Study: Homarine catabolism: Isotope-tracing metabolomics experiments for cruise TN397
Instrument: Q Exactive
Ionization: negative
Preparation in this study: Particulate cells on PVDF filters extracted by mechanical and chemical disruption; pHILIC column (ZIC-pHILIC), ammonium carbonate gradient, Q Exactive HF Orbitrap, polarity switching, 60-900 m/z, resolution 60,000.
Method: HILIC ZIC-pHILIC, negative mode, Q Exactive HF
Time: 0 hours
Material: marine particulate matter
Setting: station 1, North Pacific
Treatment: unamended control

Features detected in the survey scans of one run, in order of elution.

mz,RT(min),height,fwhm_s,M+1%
100.0392,0.08,4.6e5,4,-
84.0079,0.08,4.4e5,4,-
112.0393,0.08,3.8e5,3,-
112.9981,0.08,3.3e5,5,-
85.0395,0.08,3.1e5,5,-
112.0029,0.08,3.0e5,4,-
154.0614,0.08,2.5e5,3,-
129.0547,0.08,2.3e5,5,-
198.0225,0.08,1.4e5,6,-
112.0143,0.08,1.3e5,9,-
124.0027,0.08,8.6e4,5,-
137.0234,0.08,8.4e4,7,-
143.0705,0.08,7.3e4,8,-
94.0287,0.10,4.6e5,4,-
140.0456,0.10,4.6e5,6,-
90.0086,0.10,4.6e5,10,-
149.0459,0.10,4.0e5,3,-
87.0188,0.10,3.7e5,4,-
110.0236,0.10,3.7e5,4,-
84.0192,0.10,3.6e5,4,-
115.0390,0.10,3.2e5,5,-
189.0776,0.10,3.0e5,5,-
162.0665,0.10,2.9e5,5,-
101.0345,0.10,2.8e5,4,-
135.0302,0.10,2.6e5,3,-
187.0619,0.10,2.5e5,4,-
89.0232,0.10,2.3e5,6,-
126.0299,0.10,2.2e5,5,-
88.9869,0.10,1.9e5,3,-
128.0342,0.10,1.8e5,4,-
99.0553,0.10,1.8e5,4,-
135.0554,0.10,1.7e5,9,-
115.0026,0.10,1.6e5,6,-
104.0243,0.10,1.5e5,9,-
202.0730,0.10,1.3e5,13,-
94.0399,0.10,1.3e5,9,-
205.0727,0.10,1.2e5,3,-
147.0303,0.10,1.1e5,10,-
96.0317,0.10,1.1e5,4,-
124.0392,0.10,1.1e5,5,-
143.0352,0.10,8.2e4,9,-
96.0444,0.10,7.1e4,6,-
153.0661,0.10,6.7e4,7,-
125.0710,0.10,6.7e4,10,-
228.0887,0.10,6.4e4,8,-
119.0353,0.10,5.9e4,7,-
100.9846,0.11,1.1e5,7,-
201.0778,0.11,8.4e4,10,-
213.0737,0.13,1.1e5,13,-
146.9650,0.14,3.0e5,10,-
63.9913,0.16,2.3e5,8,-
62.9842,0.16,1.3e5,8,-
160.0621,0.16,1.1e5,10,-
273.0763,0.16,1.1e5,5,-
161.9128,0.19,6.6e4,9,-
61.0019,0.21,3.2e5,7,-
124.0870,0.21,1.2e5,10,-
293.1763,0.21,6.3e4,31,-
98.9729,0.21,5.1e4,7,-
239.1399,0.22,8.9e4,38,-
134.0462,0.24,4.4e4,5,-
246.0574,0.25,7.9e4,15,-
117.0910,0.25,7.6e4,34,-
110.0712,0.25,6.8e4,24,-
134.0588,0.27,9.2e4,8,-
146.0544,0.27,7.7e4,22,-
237.0890,0.27,7.0e4,13,-
199.0734,0.27,6.7e4,20,-
91.0389,0.27,5.2e4,14,-
148.0700,0.27,4.1e4,8,-
124.0506,0.29,3.0e5,11,-
213.0888,0.29,9.7e4,27,-
121.0590,0.29,6.6e4,44,-
131.0434,0.29,5.7e4,8,-
227.1047,0.29,5.3e4,15,-
164.0652,0.29,4.2e4,12,-
228.0888,0.30,5.6e4,11,-
191.0569,0.30,5.5e4,12,-
98.9548,0.32,5.7e4,12,-
227.2016,0.32,4.6e4,14,-
114.9350,0.35,7.6e4,12,-
95.9749,0.35,7.0e4,41,-
119.0353,0.36,7.7e4,13,-
137.0710,0.36,5.6e4,13,-
218.1044,0.36,4.2e4,8,-
83.0433,0.38,6.3e4,32,-
239.1128,0.38,4.2e4,16,-
135.8938,0.39,4.5e4,19,-
154.0615,0.39,4.3e4,5,-
124.0505,0.41,4.5e5,7,-
158.0464,0.41,1.3e5,53,-
61.0270,0.41,9.9e4,29,-
187.0732,0.41,6.8e4,20,-
189.0889,0.41,6.0e4,12,-
178.0615,0.41,5.3e4,11,-
126.0298,0.41,5.2e4,18,-
159.0302,0.41,4.1e4,7,-
61.0173,0.42,3.4e5,7,-
115.0138,0.42,6.5e4,7,-
99.0076,0.47,4.6e4,8,-
113.0233,0.49,4.9e4,9,-
137.9396,0.50,1.5e5,54,-
80.0106,0.50,4.2e4,8,-
61.0015,0.52,2.9e5,10,-
114.9349,0.52,7.6e4,8,-
61.0367,0.53,7.5e4,10,-
140.0456,0.56,8.2e4,6,-
204.0886,0.56,7.6e4,52,-
110.0237,0.56,7.4e4,60,-
149.0823,0.56,7.0e4,5,-
131.0434,0.56,6.1e4,8,-
201.0889,0.56,6.0e4,25,-
176.0570,0.56,5.5e4,26,-
134.0588,0.56,5.2e4,5,-
151.0505,0.56,4.4e4,10,-
61.1153,0.58,2.6e5,8,-
164.0822,0.58,8.9e4,8,-
80.0242,0.58,7.0e4,7,-
176.0823,0.58,6.0e4,33,-
238.1275,0.58,5.7e4,24,-
149.0541,0.58,4.4e4,19,-
91.0389,0.58,4.4e4,15,-
214.0803,0.59,1.1e5,44,-
61.0269,0.59,9.6e4,18,-
66.0166,0.59,6.5e4,7,-
110.0712,0.59,4.5e4,9,-
246.0570,0.61,8.1e4,5,-
126.0299,0.61,4.0e4,17,-
213.0891,0.62,8.5e4,8,-
134.0544,0.62,5.6e4,7,-
237.0892,0.62,5.2e4,15,-
129.0296,0.62,4.4e4,12,-
146.0463,0.64,6.6e4,47,-
116.0343,0.64,4.2e4,8,-
248.7661,0.65,4.6e4,7,-
179.0568,0.68,4.7e4,25,-
243.0996,0.70,5.0e4,26,-
192.0886,0.70,4.4e4,7,-
211.9116,0.71,5.3e4,8,-
112.0142,0.71,5.1e4,5,-
159.0302,0.73,4.8e4,12,-
103.0290,0.74,4.5e4,22,-
157.0862,0.74,4.1e4,9,-
114.9351,0.76,5.8e4,9,-
213.0737,0.77,1.1e5,5,-
61.0011,0.79,3.7e5,9,-
230.1046,0.79,5.1e4,8,-
325.1850,0.79,4.3e4,6,-
96.0444,0.80,6.0e4,43,-
157.0114,0.80,4.9e4,20,-
199.0733,0.82,6.4e4,24,-
107.0604,0.82,5.2e4,8,-
124.0587,0.82,4.2e4,16,-
80.0106,0.82,4.1e4,10,-
237.0891,0.84,5.7e4,20,-
210.0783,0.85,8.3e4,59,-
203.0933,0.85,7.6e4,40,-
91.0389,0.85,6.3e4,6,-
68.0242,0.85,6.3e4,19,-
90.9702,0.85,5.3e4,33,-
97.0032,0.85,5.0e4,10,-
178.0727,0.85,4.3e4,13,-
61.0430,0.87,6.5e4,8,-
199.1700,0.87,6.5e4,18,-
80.0242,0.88,7.7e4,44,-
85.0032,0.88,4.9e4,9,-
140.0456,0.90,6.9e4,40,-
176.0571,0.90,5.0e4,20,-
122.0543,0.90,4.9e4,6,-
190.0730,0.93,1.5e5,5,-
213.0892,0.93,1.1e5,16,-
117.0199,0.93,1.1e5,5,-
146.0544,0.93,8.2e4,28,-
230.1047,0.93,7.5e4,11,-
147.0303,0.93,6.9e4,14,-
193.0727,0.93,6.9e4,20,-
218.1046,0.93,5.8e4,21,-
164.0569,0.93,5.8e4,11,-
115.0138,0.93,5.1e4,9,-
99.0553,0.93,4.8e4,22,-
131.0434,0.93,4.7e4,23,-
137.0711,0.93,4.7e4,23,-
110.0712,0.93,4.3e4,18,-
134.0544,0.93,4.2e4,8,-
311.1686,0.94,4.1e4,8,-
61.0052,0.96,7.4e4,11,-
61.0368,0.97,6.8e4,16,-
129.0548,0.99,5.1e4,10,-
239.1128,1.03,4.8e4,23,-
213.0738,1.05,9.8e4,10,-
117.0447,1.05,7.7e4,29,-
201.0889,1.05,5.5e4,17,-
189.0889,1.05,5.4e4,19,-
248.7662,1.06,7.4e4,14,-
114.9348,1.06,5.8e4,6,-
211.9119,1.06,4.8e4,16,-
117.0191,1.08,7.8e4,9,-
157.0114,1.08,5.0e4,15,-
61.0368,1.09,6.7e4,5,-
61.0011,1.11,3.5e5,7,-
